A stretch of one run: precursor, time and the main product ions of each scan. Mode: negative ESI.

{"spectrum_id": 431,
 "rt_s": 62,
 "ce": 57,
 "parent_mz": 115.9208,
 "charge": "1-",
 "msms": [[86.0035,3.1],[99.9259,100.0],[100.9257,3.3],[115.9207,61.8]]}

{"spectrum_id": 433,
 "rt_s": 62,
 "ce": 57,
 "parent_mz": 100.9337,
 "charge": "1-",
 "msms": [[82.0669,18.9],[97.9846,16.0],[100.9336,100.0]]}

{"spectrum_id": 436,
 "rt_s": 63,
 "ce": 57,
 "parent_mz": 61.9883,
 "msms": [[61.9883,100.0]]}

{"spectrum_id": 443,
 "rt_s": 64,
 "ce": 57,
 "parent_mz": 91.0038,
 "msms": [[66.8730,100.0],[76.7968,89.8]]}

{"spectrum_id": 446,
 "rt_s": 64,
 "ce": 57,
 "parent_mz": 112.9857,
 "msms": [[68.9958,100.0],[112.9856,3.8]]}

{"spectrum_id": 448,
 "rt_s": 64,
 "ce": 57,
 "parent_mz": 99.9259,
 "msms": [[97.9315,0.9],[99.9259,100.0]]}

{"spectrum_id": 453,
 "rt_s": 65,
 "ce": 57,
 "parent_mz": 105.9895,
 "msms": [[59.9964,100.0],[81.2534,1.6],[91.9633,1.7],[105.9893,12.0]]}

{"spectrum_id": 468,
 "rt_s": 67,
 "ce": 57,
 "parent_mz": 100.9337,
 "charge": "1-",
 "msms": [[84.9514,65.6],[100.9334,100.0]]}

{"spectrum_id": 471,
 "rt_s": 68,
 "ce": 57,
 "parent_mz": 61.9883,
 "msms": [[61.9883,100.0]]}

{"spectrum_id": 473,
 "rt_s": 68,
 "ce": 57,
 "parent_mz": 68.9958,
 "msms": [[64.5648,1.0],[68.9958,100.0]]}

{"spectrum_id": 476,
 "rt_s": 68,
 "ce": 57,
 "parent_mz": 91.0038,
 "msms": [[56.0611,100.0],[85.1448,90.7],[86.8427,87.4]]}

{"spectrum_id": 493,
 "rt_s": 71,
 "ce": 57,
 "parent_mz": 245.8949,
 "msms": [[61.9883,100.0],[63.9925,1.2],[91.9210,2.0],[153.9091,1.9],[199.9021,16.5],[245.8951,43.0]]}

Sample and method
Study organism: Eggerthella lenta
Acquired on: Thermo Q Exactive HF hybrid Orbitrap
This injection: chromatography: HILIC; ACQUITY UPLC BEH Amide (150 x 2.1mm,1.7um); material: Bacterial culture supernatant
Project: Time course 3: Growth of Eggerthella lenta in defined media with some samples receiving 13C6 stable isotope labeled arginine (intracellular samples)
